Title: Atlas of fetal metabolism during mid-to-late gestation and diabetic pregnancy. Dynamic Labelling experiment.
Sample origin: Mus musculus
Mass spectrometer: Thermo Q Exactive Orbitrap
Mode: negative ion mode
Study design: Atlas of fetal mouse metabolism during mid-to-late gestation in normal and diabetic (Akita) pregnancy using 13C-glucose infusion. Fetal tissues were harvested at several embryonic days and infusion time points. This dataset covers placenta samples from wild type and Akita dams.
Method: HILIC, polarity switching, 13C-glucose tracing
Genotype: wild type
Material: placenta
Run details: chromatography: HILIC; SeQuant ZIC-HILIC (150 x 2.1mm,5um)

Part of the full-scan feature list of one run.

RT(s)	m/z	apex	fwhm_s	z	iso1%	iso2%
345	155.0004	1.6e4	22	-	-	-
345	206.0660	1.4e4	16	-	-	-
348	254.0330	2.2e5	16	-	-	-
348	376.1171	1.2e5	29	1	15	-
348	246.0563	1.1e5	22	-	-	-
348	255.0340	8.1e4	22	-	-	-
348	114.0505	6.7e4	22	-	-	-
348	226.0114	4.7e4	25	-	-	-
348	248.0533	4.6e4	19	-	-	-
348	342.1331	3.7e4	16	-	-	-
348	406.9010	3.2e4	36	-	-	-
348	336.0319	2.7e4	25	-	-	-
348	237.0232	2.7e4	16	-	-	-
348	446.0960	2.2e4	13	-	-	-
348	285.0934	1.9e4	16	-	-	-
348	233.9231	1.7e4	23	-	-	-
351	226.0380	1.7e5	19	-	-	-
351	256.0585	1.6e5	25	-	-	-
351	212.0223	1.6e5	16	-	-	-
351	145.0604	1.5e5	53	-	-	-
351	166.0166	1.3e5	22	-	-	-
351	232.9236	1.3e5	36	-	-	-
351	238.0242	1.2e5	13	-	-	-
351	208.9335	1.2e5	22	-	-	-
351	333.0112	1.1e5	16	-	-	-
351	196.0639	7.0e4	19	-	-	-
351	351.0728	6.8e4	19	-	-	-
351	369.1088	4.7e4	13	-	-	-
351	218.0214	4.7e4	13	-	-	-
351	211.0826	4.7e4	22	-	-	-
351	210.9305	4.5e4	19	-	-	-
351	302.1349	3.3e4	29	-	-	-
351	310.1184	3.3e4	16	-	-	-
351	222.0432	3.3e4	13	-	-	-
351	278.0875	3.3e4	22	-	-	-
351	306.0755	3.1e4	88	-	-	-
351	286.9112	3.1e4	19	-	-	-
351	213.0763	2.5e4	117	-	-	-
351	115.0517	2.4e4	19	-	-	-
351	94.9761	1.7e4	76	-	-	-
351	228.0081	1.6e4	13	-	-	-
351	292.8906	1.6e4	36	-	-	-
351	461.1586	1.5e4	43	-	-	-
355	131.0448	2.5e5	22	-	-	-
355	239.0025	1.7e5	16	-	-	-
355	163.0387	1.6e5	16	-	-	-
355	270.0646	1.4e5	19	-	-	-
355	311.1145	1.2e5	16	1	15	-
355	246.1087	1.0e5	27	-	-	-
355	399.0950	1.0e5	12	-	-	-
355	124.0060	6.8e4	43	-	-	-
355	258.0556	5.9e4	22	-	-	-
355	180.0574	4.5e4	22	-	-	-
355	455.0960	3.8e4	16	-	-	-
355	210.9816	2.8e4	22	-	-	-
355	256.1182	2.7e4	28	-	-	-
355	103.9975	1.7e4	86	-	-	-
355	332.1455	1.7e4	12	-	-	-
358	502.2753	2.0e5	12	1	26	-
358	784.1478	1.5e5	22	1	33	-
358	304.0793	1.2e5	13	-	-	-
358	401.1551	8.5e4	13	-	-	-
358	171.0761	7.6e4	34	-	-	-
358	215.1026	7.2e4	21	-	-	-
358	119.0488	7.0e4	16	-	-	-
358	339.1911	5.8e4	15	-	-	-
358	391.5701	5.4e4	19	-	-	-
358	220.0816	5.4e4	24	-	-	-
358	354.0820	4.3e4	13	-	-	-
358	290.0672	4.2e4	12	-	-	-
358	171.1125	4.0e4	22	-	-	-
358	238.0062	3.2e4	13	-	-	-
358	216.0869	2.7e4	45	-	-	-
358	181.0618	2.6e4	24	-	-	-
358	234.0609	2.4e4	24	-	-	-
358	422.1767	1.9e4	13	-	-	-
358	233.1020	1.3e4	15	-	-	-
361	663.3801	1.6e5	12	-	-	-
361	217.1182	4.3e4	19	-	-	-
361	339.1092	3.1e4	22	-	-	-
361	283.0677	2.5e4	15	-	-	-
361	292.1910	1.3e4	17	-	-	-
364	225.0369	2.0e5	23	-	-	-
364	137.0351	1.7e5	17	-	-	-
364	132.0288	1.0e5	17	-	-	-
364	181.0469	1.0e5	23	-	-	-
364	144.0652	8.7e4	21	-	-	-
364	94.9916	3.1e4	145	-	-	-
364	242.1137	2.9e4	18	-	-	-
364	137.0568	2.8e4	20	-	-	-
364	183.0262	2.5e4	20	-	-	-
364	76.0107	2.4e4	12	-	-	-
364	168.0804	1.7e4	17	-	-	-
367	159.0761	2.1e5	17	-	-	-
367	141.0655	1.8e5	14	-	-	-
367	241.0932	1.6e5	23	1	12	-
367	866.5154	9.4e4	17	1	51	-
367	277.0855	7.0e4	27	-	-	-
367	312.1114	4.2e4	20	-	-	-
367	198.9907	3.1e4	14	-	-	-
367	386.1420	2.4e4	12	-	-	-
367	125.8989	2.0e4	23	-	-	-
367	117.0543	1.9e4	82	-	-	-
367	139.0362	1.5e4	17	-	-	-
369	705.4116	2.5e5	20	1	36	9
369	283.0289	2.1e5	17	1	18	-
369	154.0607	1.8e5	23	-	-	-
369	327.1584	1.4e5	26	-	-	-
369	141.0155	1.3e5	26	-	-	-
369	745.4428	1.2e5	17	1	36	-
369	116.0339	1.0e5	20	-	-	-
369	118.0495	9.4e4	23	-	-	-
369	349.1603	8.5e4	11	-	-	-
369	175.0599	7.6e4	20	-	-	-
369	864.5363	7.5e4	17	1	55	-
369	88.0026	6.2e4	23	-	-	-
369	282.0326	5.1e4	11	-	-	-
369	132.0652	5.1e4	17	-	-	-
369	201.0867	4.6e4	23	-	-	-
369	343.1133	4.6e4	14	-	-	-
369	378.1028	3.9e4	20	-	-	-
369	906.5465	3.8e4	14	-	-	-
369	904.5675	3.1e4	17	-	-	-
369	190.0707	3.1e4	20	-	-	-
369	701.4533	3.0e4	14	-	-	-
369	122.0710	3.0e4	52	-	-	-
369	369.0972	2.7e4	11	-	-	-
369	341.1458	2.6e4	17	-	-	-
369	205.0708	2.5e4	20	-	-	-
369	175.0233	2.2e4	11	-	-	-
369	173.0156	2.2e4	11	-	-	-
369	299.0624	2.1e4	14	-	-	-
369	101.0121	1.9e4	17	-	-	-
369	78.9655	1.9e4	120	-	-	-
369	185.0749	1.9e4	11	-	-	-
369	223.0577	1.5e4	14	-	-	-
372	203.1025	2.5e5	20	-	-	-
372	130.0495	2.3e5	26	-	-	-
372	206.1022	2.0e5	20	1	9	-
372	204.0866	1.9e5	20	-	-	-
372	703.4324	1.5e5	17	1	30	-
372	260.1495	1.4e5	20	-	-	-
372	202.0821	1.4e5	17	-	-	-
372	124.9866	1.3e5	30	-	-	-
372	582.3587	1.3e5	20	1	31	-
372	383.2022	1.2e5	20	1	18	-
372	344.1007	1.1e5	8	-	-	-
372	421.2542	9.3e4	20	1	20	-
372	528.3119	6.8e4	14	-	-	-
372	367.1037	6.7e4	14	-	-	-
372	743.4636	6.6e4	17	-	-	-
372	381.2228	6.5e4	20	-	-	-
372	243.0612	5.9e4	20	-	-	-
372	338.0542	5.9e4	8	-	-	-
372	100.0390	5.5e4	14	-	-	-
372	244.1180	5.3e4	23	-	-	-
372	294.1005	5.2e4	29	-	-	-
372	185.0054	4.8e4	26	-	-	-
372	236.0765	4.6e4	46	-	-	-
372	258.1338	4.4e4	17	-	-	-
372	256.0850	4.3e4	20	-	-	-
372	348.0858	4.3e4	29	-	-	-
372	365.1914	4.2e4	17	-	-	-
372	97.0256	4.1e4	26	-	-	-
372	304.0328	3.6e4	11	-	-	-
372	276.1380	3.5e4	11	-	-	-
372	526.2962	3.4e4	17	-	-	-
372	102.0307	3.4e4	17	-	-	-
372	689.4164	3.3e4	14	-	-	-
372	373.1242	3.2e4	11	-	-	-
372	178.1070	3.0e4	20	-	-	-
372	158.1247	2.8e4	39	-	-	-
372	862.5579	2.7e4	14	-	-	-
372	367.2074	2.6e4	14	-	-	-
372	211.0382	2.5e4	26	-	-	-
372	282.1200	2.2e4	26	-	-	-
372	184.0714	2.0e4	11	-	-	-
372	200.0553	1.6e4	11	-	-	-
372	122.0315	1.6e4	20	-	-	-
372	89.0414	1.4e4	14	-	-	-
375	245.1133	1.9e5	45	1	10	-
375	131.0811	7.9e4	17	-	-	-
375	135.0226	5.8e4	29	-	-	-
375	201.1232	5.1e4	12	-	-	-
375	540.3483	5.0e4	20	-	-	-
375	101.0184	4.8e4	20	-	-	-
375	253.0920	3.2e4	17	-	-	-
375	244.1292	2.9e4	11	-	-	-
375	246.1338	2.8e4	17	-	-	-
375	526.3323	2.5e4	11	-	-	-
375	224.0552	2.4e4	14	-	-	-
375	580.3794	2.1e4	14	-	-	-
375	136.0502	2.0e4	17	-	-	-
378	679.3865	1.5e5	9	-	-	-
378	101.0268	7.6e4	12	-	-	-
378	142.0859	4.5e4	20	-	-	-
378	101.0282	2.3e4	14	-	-	-
381	124.0137	2.3e5	9	-	-	-
381	357.1787	1.4e5	12	-	-	-
381	135.0435	1.1e5	80	-	-	-
381	516.3039	1.1e5	12	-	-	-
381	322.0817	1.1e5	15	-	-	-
381	329.0983	8.5e4	12	-	-	-
381	326.0880	6.9e4	12	1	27	-
381	296.1342	5.7e4	9	-	-	-
381	359.1756	4.0e4	15	-	-	-
384	331.1140	2.1e5	12	-	-	-
384	230.0708	1.9e5	12	-	-	-
384	197.8067	1.9e5	12	-	-	-
384	191.0548	1.4e5	18	-	-	-
384	195.8096	1.4e5	15	-	-	-
384	232.0680	1.4e5	12	-	-	-
384	293.0679	1.0e5	12	-	-	-
384	199.8037	8.5e4	19	-	-	-
384	272.0534	8.0e4	15	-	-	-
384	328.1034	6.2e4	12	-	-	-
384	383.1132	4.7e4	15	-	-	-
384	136.8617	4.2e4	19	-	-	-
384	192.9874	3.6e4	13	-	-	-
384	272.1721	2.5e4	15	-	-	-
384	125.0957	1.4e4	27	-	-	-
387	142.0495	1.7e5	19	-	-	-
387	238.0061	1.6e5	13	-	-	-
387	413.0701	1.6e5	13	-	-	-
387	132.8664	1.3e5	19	-	-	-
387	232.0928	1.3e5	19	-	-	-
387	161.0554	1.3e5	16	-	-	-
387	316.9798	1.3e5	16	-	-	-
387	134.8932	1.2e5	16	-	-	-
387	187.0963	1.2e5	19	-	-	-
387	359.0469	1.2e5	13	-	-	-
387	98.9654	1.1e5	15	-	-	-
387	196.0910	1.1e5	12	-	-	-
387	206.0294	1.0e5	86	-	-	-
387	135.0327	9.9e4	18	-	-	-
387	167.0292	9.4e4	12	-	-	-
387	244.1656	9.3e4	15	-	-	-
387	111.0801	8.3e4	19	-	-	-
387	223.0271	8.2e4	32	-	-	-
387	134.8637	7.9e4	19	-	-	-
387	131.0448	7.8e4	16	-	-	-
387	268.1045	7.5e4	16	-	-	-
387	353.0883	5.8e4	15	-	-	-
387	144.0288	5.3e4	13	-	-	-
387	152.9943	4.8e4	21	-	-	-
387	72.9917	4.7e4	86	-	-	-
387	136.8902	3.8e4	13	-	-	-
387	185.0443	2.8e4	36	-	-	-
387	269.2115	2.7e4	33	-	-	-
387	307.1136	1.7e4	39	-	-	-
390	198.9531	2.4e5	16	-	-	-
390	293.0539	2.3e5	13	-	-	-
390	102.0183	2.3e5	19	-	-	-
390	292.0665	2.3e5	13	-	-	-
390	209.0655	2.2e5	16	-	-	-
390	190.0345	2.1e5	19	-	-	-
390	115.0022	2.1e5	31	-	-	-
390	97.0029	2.1e5	16	-	-	-
390	226.0380	2.1e5	19	-	-	-
390	314.9044	2.0e5	13	-	-	-
390	294.9924	2.0e5	13	-	-	-
390	257.9239	1.7e5	13	-	-	-
390	286.9111	1.7e5	10	-	-	-
390	112.9866	1.6e5	19	-	-	-
390	284.0482	1.3e5	10	-	-	-
390	225.0645	1.2e5	13	-	-	-
390	201.0756	1.2e5	26	-	-	-
390	114.0182	1.2e5	16	-	-	-
390	371.1352	1.2e5	16	-	-	-
390	336.8974	1.2e5	17	-	-	-
390	215.0548	1.1e5	41	-	-	-
390	259.9199	1.1e5	10	-	-	-
390	291.0650	1.1e5	13	-	-	-
390	195.0093	9.8e4	13	-	-	-
390	207.0670	9.7e4	13	-	-	-
390	127.0386	9.7e4	19	-	-	-
390	418.1108	9.6e4	16	-	-	-
390	307.0663	8.7e4	13	-	-	-
390	220.0572	8.1e4	13	-	-	-
390	269.0133	7.7e4	13	-	-	-
390	406.9009	6.7e4	29	-	-	-
390	470.2238	6.3e4	22	-	-	-
390	210.0689	6.3e4	13	-	-	-
390	417.1783	6.1e4	13	-	-	-
390	144.0050	5.8e4	29	-	-	-
390	197.9567	5.8e4	13	-	-	-
390	250.0495	5.6e4	13	-	-	-
390	358.1245	4.8e4	29	-	-	-
390	184.0602	4.3e4	97	-	-	-
390	203.0915	4.2e4	28	-	-	-
390	377.1555	4.0e4	13	-	-	-
390	273.1196	3.7e4	13	-	-	-
390	105.0179	3.6e4	29	-	-	-
390	197.0920	3.5e4	16	-	-	-
390	112.0390	3.0e4	142	-	-	-
390	297.2426	2.8e4	36	-	-	-
390	113.0342	2.6e4	25	-	-	-
390	137.9391	2.4e4	31	-	-	-
390	100.0026	2.2e4	16	-	-	-
390	154.9584	2.1e4	13	-	-	-
390	302.0432	1.9e4	16	-	-	-
394	275.0530	2.3e5	23	-	-	-
394	363.0217	1.1e5	17	-	-	-
394	381.0832	8.5e4	17	-	-	-
394	390.9803	8.0e4	20	-	-	-
394	277.0502	7.8e4	23	-	-	-
394	184.0806	6.9e4	19	-	-	-
394	369.1193	5.4e4	23	-	-	-
394	125.0342	4.4e4	23	-	-	-
394	399.1301	3.2e4	13	-	-	-
397	172.9566	1.8e5	22	-	-	-
400	154.9460	1.3e5	23	-	-	-
400	185.0113	9.6e4	13	-	-	-
400	320.0911	8.5e4	19	-	-	-
400	194.9047	6.1e4	22	-	-	-
400	116.9271	4.7e4	26	-	-	-
400	391.0165	3.6e4	13	-	-	-
400	371.9733	2.0e4	17	-	-	-
403	139.0056	2.1e5	41	-	-	-
403	160.0601	2.0e5	13	-	-	-
403	239.0762	1.9e5	26	-	-	-
403	250.0923	1.8e5	13	-	-	-
403	191.0662	1.5e5	19	-	-	-
403	256.1126	1.5e5	13	-	-	-
403	162.0669	1.2e5	13	-	-	-
403	132.0562	1.1e5	13	-	-	-
403	361.0058	1.0e5	29	-	-	-
403	161.0077	9.6e4	29	-	-	-
403	253.1025	9.5e4	13	-	-	-
403	310.0772	9.2e4	13	-	-	-
403	211.0823	8.5e4	22	-	-	-
403	372.9695	8.5e4	23	-	-	-
403	421.0270	8.1e4	22	-	-	-
403	283.1128	6.7e4	26	-	-	-
403	176.0084	5.2e4	13	-	-	-
403	302.0343	4.4e4	32	-	-	-
403	343.0496	4.4e4	16	-	-	-
403	221.0656	3.7e4	26	-	-	-
403	397.1140	3.6e4	16	-	-	-
403	198.9992	3.4e4	29	-	-	-
403	263.0700	3.3e4	13	-	-	-
403	136.9899	3.1e4	29	-	-	-
406	599.1922	2.4e5	13	-	-	-
406	304.1336	2.4e5	16	-	-	-
406	412.0712	2.4e5	16	-	-	-
406	490.0479	2.3e5	13	-	-	-
406	498.1087	2.0e5	13	-	-	-
406	308.0796	1.8e5	13	-	-	-
406	556.1670	1.7e5	13	-	-	-
406	189.0868	1.3e5	19	-	-	-
406	306.0995	1.2e5	16	-	-	-
406	329.1375	1.1e5	13	-	-	-
406	98.0597	1.1e5	16	-	-	-
406	572.0781	9.5e4	16	-	-	-
406	299.1170	9.5e4	16	-	-	-
406	265.1473	7.5e4	26	-	-	-
406	366.0560	7.5e4	16	-	-	-
406	312.1194	7.1e4	22	-	-	-
406	307.0936	6.8e4	13	-	-	-
406	158.0419	6.7e4	13	-	-	-
406	411.0750	6.3e4	13	-	-	-
406	200.0528	5.9e4	16	-	-	-
406	300.1197	5.5e4	25	-	-	-
406	346.0537	4.4e4	16	-	-	-
406	313.0034	4.2e4	29	-	-	-
406	176.0552	4.2e4	22	-	-	-
406	487.1460	4.1e4	13	-	-	-
410	195.0617	2.4e5	16	-	-	-
410	442.1233	2.2e5	13	-	-	-
410	502.1663	2.1e5	16	-	-	-
410	72.0077	1.9e5	16	-	-	-
410	376.0043	1.7e5	16	-	-	-
410	210.0373	1.4e5	16	-	-	-
410	221.0463	1.3e5	13	-	-	-
410	395.0111	1.2e5	16	-	-	-
410	413.1091	1.2e5	13	-	-	-
410	274.1765	1.1e5	19	-	-	-
410	394.0656	9.0e4	13	-	-	-
410	100.0389	7.9e4	22	-	-	-
410	495.1498	7.4e4	16	-	-	-
410	394.0787	7.1e4	19	-	-	-
410	501.1703	5.8e4	16	-	-	-
410	454.9776	5.5e4	13	-	-	-
410	126.0546	4.5e4	19	-	-	-
410	77.9682	2.9e4	151	-	-	-
413	228.0631	2.0e5	16	-	-	-
413	403.5542	1.4e5	16	-	-	-
413	387.0770	1.2e5	16	-	-	-
413	808.1160	1.1e5	16	-	-	-
413	159.0285	1.1e5	13	-	-	-
413	479.0862	7.3e4	13	-	-	-
413	526.1054	7.2e4	16	-	-	-
413	245.1245	5.1e4	13	-	-	-
413	235.1694	3.5e4	164	-	-	-
416	110.0710	2.1e5	15	-	-	-
416	565.1995	1.5e5	13	-	-	-
416	283.0289	1.4e5	29	-	-	-
416	143.0699	1.2e5	37	-	-	-
416	289.0493	1.0e5	25	-	-	-
416	218.0772	9.3e4	13	-	-	-
